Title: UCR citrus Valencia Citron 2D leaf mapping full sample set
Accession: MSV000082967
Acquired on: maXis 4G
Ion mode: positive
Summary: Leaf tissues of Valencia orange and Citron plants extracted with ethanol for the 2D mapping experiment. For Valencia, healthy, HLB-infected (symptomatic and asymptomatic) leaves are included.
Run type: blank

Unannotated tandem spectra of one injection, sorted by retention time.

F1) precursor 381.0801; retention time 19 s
[381.0790] 100
[171.0235] 14
[265.0435] 13
[305.1112] 10
[379.1511] 10
[244.0474] 8
[83.0473] 8
[271.0552] 8
[360.0783] 8
[118.9392] 7
[197.0219] 7
[193.0111] 7
[202.8680] 7
[203.0624] 7
[345.0280] 7
[116.0664] 6
[130.0887] 6
[173.0882] 6

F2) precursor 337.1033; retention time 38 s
[337.1060] 100
[311.0211] 16
[318.9418] 11
[278.0076] 10
[319.2031] 10
[232.0068] 9
[248.9593] 9
[318.0834] 9
[324.9929] 9
[155.9804] 8
[304.2017] 8
[192.0305] 7
[241.8642] 7
[198.9125] 6
[290.9325] 6
[77.9961] 6
[127.0412] 6
[274.8893] 5

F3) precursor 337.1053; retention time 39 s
[337.1090] 100
[233.9989] 15
[163.0469] 13
[101.0681] 12
[144.9938] 12
[157.0463] 12
[224.0549] 11
[273.9800] 11
[249.0586] 10
[236.0843] 10
[217.8647] 9
[267.0061] 8
[291.1172] 8
[335.2879] 8
[199.9926] 8
[159.9783] 6

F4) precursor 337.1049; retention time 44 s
[337.1085] 100
[322.0464] 18
[194.9880] 14
[259.0745] 14
[235.9620] 13
[265.9055] 13
[276.1346] 12
[231.0605] 12
[300.9721] 11
[161.0524] 10
[233.0275] 10
[148.9940] 9
[181.1169] 9
[279.1026] 9
[320.0064] 9
[323.1695] 9
[213.9838] 9
[283.2625] 8

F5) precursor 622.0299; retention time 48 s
[622.0284] 100
[267.9413] 17
[333.9642] 12
[126.0956] 11
[558.0314] 10
[610.8582] 10
[214.9755] 9
[371.3070] 9
[508.5341] 9
[245.9365] 9
[527.4273] 9
[455.0224] 8
[592.7383] 8
[268.9510] 8
[455.9828] 8
[393.9664] 7
[478.0020] 7
[584.7685] 6

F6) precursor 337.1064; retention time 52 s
[337.1071] 100
[263.9429] 13
[255.9198] 12
[273.9805] 12
[303.0069] 10
[250.0757] 9
[292.9683] 9
[308.9949] 9
[151.0412] 8
[266.8753] 8
[231.0357] 8
[335.1650] 8
[335.2234] 7
[294.9640] 7
[230.9439] 6
[315.8774] 6
[307.2159] 5
[334.7726] 5

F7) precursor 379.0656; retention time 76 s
[379.0654] 100
[233.0280] 56
[147.0401] 29
[292.0399] 15
[266.0655] 13
[288.9037] 13
[308.9568] 12
[333.0913] 12
[300.9859] 12
[374.8707] 12
[164.0463] 11
[230.1434] 11
[171.9980] 11
[234.9933] 11
[361.0582] 10
[213.9827] 10
[220.9984] 10
[251.0443] 9

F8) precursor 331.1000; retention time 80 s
[331.1028] 100
[149.0592] 15
[287.1090] 11
[147.0450] 5
[150.0610] 5
[253.9558] 5
[229.0300] 5
[148.0610] 4
[166.0599] 4
[271.0442] 4
[227.0552] 4
[120.0416] 3
[86.0942] 3
[257.0349] 3
[105.0353] 3
[199.0260] 3
[255.9176] 3
[261.0479] 3

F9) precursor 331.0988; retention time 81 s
[331.0993] 100
[149.0602] 10
[147.0490] 6
[321.0819] 4
[271.0467] 4
[298.0454] 4
[287.0977] 4
[85.0230] 4
[198.9627] 3
[178.9910] 3
[311.0983] 3
[195.1771] 3
[205.0213] 3
[245.1052] 3
[318.6692] 3
[329.0523] 3
[232.1216] 2
[244.0625] 2

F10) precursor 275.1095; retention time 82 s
[275.1100] 100
[233.1409] 14
[86.0762] 13
[144.1058] 13
[148.1024] 10
[187.0351] 10
[217.1064] 9
[249.0118] 9
[162.1260] 8
[141.0541] 7
[232.0547] 7
[258.0907] 5

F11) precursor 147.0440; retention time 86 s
[147.0459] 100
[119.0465] 29
[120.0467] 27
[84.0419] 14
[104.0479] 8

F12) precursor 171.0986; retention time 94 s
[171.0983] 100
[148.9767] 7

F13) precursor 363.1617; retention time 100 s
[363.1649] 100
[305.1537] 20
[306.1566] 14
[167.0958] 14
[210.0572] 13
[281.0579] 13
[171.1041] 12
[119.0496] 10
[147.1002] 9
[190.0555] 8
[360.0684] 5

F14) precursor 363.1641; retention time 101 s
[363.1639] 100
[177.0547] 14
[305.1428] 12
[204.9987] 7
[361.1387] 7
[263.0829] 6
[169.0458] 6
[192.0680] 6
[345.8367] 6
[148.0450] 5
[336.9145] 5
[185.1194] 5
[325.0770] 5
[263.8871] 4
[98.1044] 4
[150.0477] 4
[219.1199] 4
[223.9400] 4

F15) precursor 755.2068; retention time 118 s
[415.0890] 100
[237.0261] 39
[397.0936] 30
[219.0223] 29
[271.0535] 26
[235.0315] 23
[379.0281] 22
[398.0760] 18
[551.6301] 17
[227.0156] 16
[376.0992] 14
[295.0506] 13
[321.0663] 12
[575.0944] 12
[394.1364] 11
[200.9983] 11
[353.1003] 11
[442.9955] 11

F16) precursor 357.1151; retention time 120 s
[357.1159] 100
[148.0731] 11
[147.0448] 10
[348.1098] 7
[163.0702] 6
[185.0397] 6
[288.9275] 6
[315.0716] 5
[287.0382] 5
[297.0750] 5
[313.1401] 5
[339.1621] 5
[313.0866] 5
[351.0087] 5
[203.0765] 5
[347.0775] 4
[289.0486] 4
[248.0790] 3

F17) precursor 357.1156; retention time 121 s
[357.1148] 100
[313.1233] 12
[289.0554] 5
[147.0447] 3
[137.0547] 3
[145.0490] 2
[127.0388] 2
[214.0137] 2
[271.1175] 2
[219.0826] 2
[271.0471] 2
[355.1706] 2
[177.0571] 2
[204.0695] 2
[245.0573] 2
[248.9866] 2
[189.0496] 2
[197.0854] 2

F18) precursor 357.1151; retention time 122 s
[357.1158] 100
[313.1328] 11
[217.0398] 3
[147.0420] 3
[213.0973] 3
[193.0806] 3
[178.9606] 3
[271.0499] 3
[147.0220] 2
[206.0214] 2
[247.9750] 2
[327.2231] 2
[331.2076] 2
[353.0601] 2
[301.1681] 2
[232.0530] 2
[287.0066] 2
[293.1089] 2

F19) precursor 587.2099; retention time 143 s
[587.2060] 100
[543.2162] 17
[143.0785] 16
[569.2079] 15
[291.1176] 13
[457.1838] 13
[147.0825] 13
[345.0627] 13
[269.1394] 12
[163.0253] 12
[502.1389] 12
[544.2280] 12
[585.2066] 12
[449.9633] 11
[299.0975] 10
[331.1921] 10
[521.6930] 10
[158.0585] 10

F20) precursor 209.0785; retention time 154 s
[209.0799] 100
[193.0531] 12
[207.0621] 8
[180.0060] 7

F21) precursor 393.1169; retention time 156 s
[393.1153] 100
[349.1261] 28
[326.0632] 18
[133.0280] 11
[241.0583] 11
[207.0387] 10
[207.0742] 9
[230.0370] 9
[328.0634] 9
[285.1519] 8
[183.1207] 8
[255.0316] 6
[321.0285] 6
[145.0229] 5

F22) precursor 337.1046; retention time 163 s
[337.1047] 100
[179.1434] 23
[319.1606] 16
[278.9819] 16
[148.0483] 15
[284.1215] 15
[135.1198] 13
[271.0648] 13
[182.0787] 13
[334.0422] 11
[84.0444] 11
[155.1036] 11
[107.0867] 10
[207.0629] 10
[235.0876] 10
[194.0658] 9
[291.0746] 9
[309.0913] 9

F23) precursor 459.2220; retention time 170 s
[241.1051] 100
[308.9940] 15
[242.1084] 15
[243.1259] 10
[121.1041] 8
[186.0309] 7
[368.1646] 7
[244.9951] 6
[151.1102] 5
[302.8551] 5
[435.2108] 5
[261.8148] 4

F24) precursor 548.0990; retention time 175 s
[147.0450] 100
[207.0165] 26
[433.0316] 17
[201.0056] 15
[367.0488] 13
[189.0042] 12
[182.9975] 11
[119.0463] 10
[338.0488] 10
[420.0140] 10
[251.1143] 10
[537.0560] 9
[347.0481] 9
[409.0410] 8
[263.0055] 8
[361.0509] 8
[365.0599] 7
[505.7661] 7

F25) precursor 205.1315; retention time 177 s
[205.1282] 100
[178.1243] 41
[83.0082] 12
[192.0521] 12
[147.0333] 12
[129.0162] 11
[143.0276] 10
[165.0902] 9
[187.0858] 8
[115.0310] 7
[193.0312] 7
[150.9563] 7
[151.1655] 5

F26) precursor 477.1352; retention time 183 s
[477.1401] 100
[433.1492] 24
[147.0446] 18
[192.1499] 12
[289.0521] 11
[418.2105] 8
[155.0710] 8
[177.0506] 8
[310.0305] 7
[275.0352] 7
[475.2904] 7
[239.0173] 6
[418.0763] 6
[148.0558] 5
[165.1265] 5
[358.9197] 5
[475.2355] 5
[269.1036] 5

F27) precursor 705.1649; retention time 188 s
[147.0432] 100
[189.0401] 15
[213.0903] 15
[161.0433] 11
[143.0335] 11
[375.0756] 9
[565.0412] 8
[247.8418] 8
[147.0107] 7
[175.0243] 7
[212.0865] 7
[463.1272] 7
[153.0170] 7
[287.0390] 6
[551.0042] 6
[144.0372] 6
[279.0942] 6
[91.0573] 5

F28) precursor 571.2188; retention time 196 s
[571.2184] 100
[553.2000] 24
[529.2411] 12
[455.1254] 11
[134.0690] 8
[147.9938] 8
[179.0446] 8
[557.0736] 8
[394.9324] 7
[422.7280] 7
[442.0128] 7
[533.2315] 7
[96.0555] 7
[174.0909] 6
[437.9178] 6
[545.1672] 6
[147.0355] 6
[554.1521] 6

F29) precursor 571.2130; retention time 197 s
[571.2159] 100
[553.1953] 39
[229.1536] 18
[285.1880] 13
[513.2122] 12
[86.0995] 11
[543.1694] 11
[207.0643] 11
[296.1768] 11
[497.5912] 11
[427.2186] 10
[165.0880] 10
[285.1436] 10
[434.9377] 10
[493.1725] 10
[551.0502] 10
[310.1605] 9
[212.9117] 9

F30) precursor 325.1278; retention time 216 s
[325.1259] 100
[323.1442] 18
[211.9870] 10
[214.0406] 9
[213.1169] 8
[175.0712] 7
[194.9692] 7
[252.9251] 7
[199.1177] 6
[203.1141] 6
[211.1492] 6
[119.0541] 6
[306.1436] 6
[156.9811] 6
[175.0338] 6
[176.0139] 6
[307.0665] 6
[191.1791] 5

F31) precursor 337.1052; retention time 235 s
[337.1042] 100
[147.0453] 13
[235.0530] 10
[84.9601] 9
[335.0542] 7
[287.0471] 7
[281.0930] 7
[304.1876] 7
[165.0141] 6
[326.1279] 6
[208.9234] 6
[169.0278] 6
[199.1205] 6
[305.0184] 6
[253.0542] 5
[161.0596] 5
[231.0535] 5
[235.1193] 5

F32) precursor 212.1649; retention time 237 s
[212.1666] 100
[135.1157] 39
[205.0394] 17
[136.1154] 15
[129.0447] 14
[207.0087] 13
[202.9899] 13
[171.0293] 12
[195.1355] 11
[118.9373] 11
[100.0740] 9
[168.9431] 9
[153.0846] 9
[194.9234] 9
[171.1416] 8
[143.9971] 8
[107.0561] 8
[189.0163] 8

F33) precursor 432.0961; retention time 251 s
[229.0474] 100
[207.0662] 65
[338.0722] 30
[247.0581] 23
[253.0542] 13
[208.0694] 11
[178.0615] 7
[244.0489] 5
[192.0425] 5
[230.0448] 5
[339.0730] 5
[347.0720] 4
[245.0531] 3
[229.0894] 3
[248.0591] 2
[334.3619] 2
[429.9594] 2
[317.1726] 2

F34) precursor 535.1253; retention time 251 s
[253.0535] 100
[338.0724] 64
[206.0596] 43
[347.0738] 25
[432.0827] 25
[161.0985] 22
[244.0449] 22
[348.0762] 19
[382.9990] 16
[167.0581] 15
[264.0141] 14
[497.0671] 14
[210.0220] 14
[329.0741] 13
[335.9731] 13
[319.0000] 13
[309.0243] 12
[242.9475] 12

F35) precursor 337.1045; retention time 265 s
[337.1042] 100
[275.0494] 13
[236.1019] 11
[322.6649] 10
[163.0738] 9
[205.0733] 8
[223.1298] 8
[302.9972] 8
[246.0089] 7
[264.1054] 7
[278.0746] 7
[171.0183] 6
[308.1550] 6
[268.9968] 6
[320.0034] 6
[203.1406] 4

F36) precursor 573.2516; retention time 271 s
[573.2506] 100
[570.2936] 6
[320.1748] 5
[239.9724] 4
[512.8976] 3
[308.9205] 3
[471.4533] 3
[223.0288] 3
[428.1215] 3
[133.9579] 3
[310.9968] 2
[159.0074] 2
[392.0407] 2
[434.2063] 2
[273.0025] 2
[502.9799] 2
[508.0533] 2
[482.9699] 2

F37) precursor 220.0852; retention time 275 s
[220.0850] 100
[142.0934] 18
[179.0643] 16
[196.9227] 15
[90.9757] 13
[149.9572] 13
[176.9865] 12
[147.0505] 12
[180.0543] 11
[202.1125] 11
[191.0705] 10
[212.0016] 10
[98.0713] 9
[81.0725] 7
[201.1253] 7
[141.0927] 7
[170.0843] 7
[189.1022] 6

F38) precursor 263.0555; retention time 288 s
[263.0534] 100
[225.0408] 10
[238.1473] 9
[125.0107] 8
[186.9743] 8
[188.0854] 8
[261.1135] 8
[165.0430] 7
[172.9318] 7
[189.0542] 7
[223.0081] 7
[149.0236] 6
[223.0704] 6
[81.0303] 6
[130.9934] 6
[200.0405] 6
[143.0027] 6
[191.9917] 6

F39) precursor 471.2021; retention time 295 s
[471.2046] 100
[425.1953] 28
[427.2088] 24
[468.2314] 21
[426.2069] 20
[430.2106] 17
[450.8320] 17
[211.0650] 16
[306.9193] 16
[366.1726] 16
[469.2390] 16
[332.9626] 14
[410.2101] 14
[245.0936] 14
[329.1333] 14
[279.1249] 14
[351.1967] 14
[217.1071] 13

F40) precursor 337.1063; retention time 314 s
[337.1060] 100
[99.0088] 16
[193.9992] 14
[177.0480] 13
[147.0394] 13
[331.2078] 13
[184.1311] 13
[289.0473] 13
[291.1010] 13
[273.0068] 12
[304.0047] 12
[335.1955] 12
[183.0661] 12
[228.0337] 12
[261.0310] 11
[279.0941] 11
[303.2128] 11
[163.9834] 11

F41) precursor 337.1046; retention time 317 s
[337.1028] 100
[149.0642] 13
[204.0456] 12
[255.0066] 12
[292.9078] 11
[229.0746] 10
[229.0979] 10
[223.9624] 9
[239.0648] 8
[312.0089] 8
[220.8836] 8
[98.9727] 7
[194.0649] 7
[199.0704] 7
[314.9948] 7
[319.9279] 7
[139.9988] 7
[226.9298] 7

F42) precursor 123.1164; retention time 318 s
[123.1169] 100
[81.0756] 13

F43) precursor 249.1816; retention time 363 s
[249.1833] 100
[177.0528] 21
[132.0275] 15
[201.0947] 14
[169.0452] 14
[198.9558] 13
[153.9622] 12
[123.1111] 11
[99.9901] 11
[145.0962] 11
[214.9919] 10
[241.1099] 10
[172.0289] 10
[82.0259] 9
[151.1464] 9
[119.0013] 9
[172.9605] 9
[181.1136] 9

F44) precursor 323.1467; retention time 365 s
[266.1792] 100
[290.0093] 90
[150.0274] 79
[287.9620] 79
[282.8913] 64
[205.0398] 62
[319.6623] 60
[147.0440] 57
[222.9255] 55
[240.0314] 55
[220.9198] 52
[181.0898] 48
[161.0915] 43
[111.0839] 40
[149.1001] 40
[171.0625] 40
[231.8707] 38
[285.2820] 33

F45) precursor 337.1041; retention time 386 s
[337.1039] 100
[335.2581] 11
[227.0263] 9
[293.0723] 9
[166.0852] 7

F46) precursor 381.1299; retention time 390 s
[381.1312] 100
[267.9860] 7
[273.0130] 7
[226.1679] 6
[145.0425] 6
[209.1871] 6
[369.0151] 6
[376.1684] 6
[284.0959] 5
[338.0959] 5
[349.1675] 5
[209.0247] 4
[318.0772] 4
[261.0674] 4
[371.8571] 4
[347.9782] 4
[377.7869] 4

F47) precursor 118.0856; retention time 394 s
[118.0854] 100
[104.0345] 9

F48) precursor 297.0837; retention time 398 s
[281.0450] 100
[266.9989] 87
[91.0570] 76
[194.0570] 74
[225.0363] 74
[256.0145] 71
[274.0461] 71
[289.1650] 68
[280.1607] 66
[125.0258] 63
[283.0654] 63
[143.0017] 61
[226.0449] 61
[268.0035] 61
[283.0226] 58
[284.0301] 58
[206.9768] 55
[212.9738] 53

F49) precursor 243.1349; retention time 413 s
[243.1352] 100
[219.0417] 12
[203.1371] 10
[240.0133] 10
[239.9382] 10
[175.9556] 10
[217.0405] 10
[232.9394] 10
[192.9181] 9
[121.1003] 9
[225.0340] 9
[177.9542] 9
[186.0091] 9
[235.0287] 9
[177.0585] 8
[169.9820] 8
[103.0405] 8
[201.0475] 8

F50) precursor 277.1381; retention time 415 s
[277.1367] 100
[147.0297] 53
[156.0402] 27
[131.0042] 21
[191.0237] 13
[112.0258] 11
[79.0508] 11
[177.0097] 11
[252.0304] 10
[97.0181] 10
[183.0379] 10
[112.9915] 9
[196.1128] 9
[109.1006] 9
[185.0196] 9
[149.0103] 8
[221.0456] 8
[167.0240] 8

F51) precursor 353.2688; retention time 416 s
[353.2714] 100
[261.2231] 72
[277.1373] 42
[173.1365] 26
[147.0303] 22
[295.0138] 21
[151.0786] 21
[335.2682] 21
[327.6631] 20
[262.2348] 20
[137.1323] 19
[291.0264] 18
[121.0995] 18
[165.1162] 17
[310.9976] 17
[351.1171] 16
[178.0663] 16
[229.2165] 16

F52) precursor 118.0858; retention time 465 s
[118.0852] 100
[115.5033] 12

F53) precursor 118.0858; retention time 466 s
[118.0853] 100
[75.0456] 9

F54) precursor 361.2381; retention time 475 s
[361.2374] 100
[327.9428] 12
[279.9608] 10
[301.1484] 10
[337.1082] 10
[349.0871] 10
[321.2307] 10
[321.9389] 9
[140.9847] 8
[263.9706] 8
[317.9979] 8
[249.0280] 7
[333.9071] 7
[111.1160] 6
[215.0146] 6
[282.0514] 6
[359.3972] 6
[218.8637] 5

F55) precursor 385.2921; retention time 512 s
[385.2956] 100
[326.3441] 12
[329.9004] 9
[383.1711] 9
[337.7531] 7
[357.8257] 7
[318.9940] 5

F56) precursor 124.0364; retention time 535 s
[124.0372] 100
[84.0463] 46
[82.9285] 28

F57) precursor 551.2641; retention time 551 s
[551.2597] 100
[407.2267] 24
[463.2151] 19
[533.2510] 17
[404.1770] 16
[537.2783] 16
[376.1971] 15
[478.2068] 15
[130.0596] 14
[445.2284] 13
[528.0001] 12
[222.1165] 12
[443.8778] 12
[465.1961] 12
[248.0964] 11
[152.9891] 10
[238.1464] 10
[372.1737] 10

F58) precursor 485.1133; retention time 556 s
[485.1157] 100
[467.0297] 13
[166.0366] 11
[288.9240] 9
[185.0490] 9
[439.0148] 8
[213.1461] 8
[283.9218] 8
[167.0444] 8
[227.8940] 8
[263.0440] 7
[273.1124] 7
[266.9844] 6
[432.2316] 6
[210.2511] 6
[431.2327] 5
[465.9926] 5
[223.0714] 5

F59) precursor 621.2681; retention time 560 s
[621.2666] 100
[593.2828] 13
[433.2016] 13
[447.2282] 10
[519.2406] 9
[475.2197] 8
[460.2013] 7
[550.2646] 7
[547.2260] 6
[474.2054] 6
[547.2654] 5
[548.2247] 5
[216.0028] 4
[469.8021] 4
[444.1878] 4
[486.9125] 4
[480.5663] 4
[419.0694] 4

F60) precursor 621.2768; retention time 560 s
[621.2728] 100
[547.2223] 10
[447.2157] 9
[446.2250] 5
[519.2326] 5
[418.1765] 5
[419.1847] 4
[433.1995] 4
[593.2607] 4
[432.2169] 4
[474.2089] 4
[461.2106] 4
[419.2272] 3
[448.2209] 3
[388.1707] 3
[593.3341] 3
[594.2731] 3
[521.2547] 3
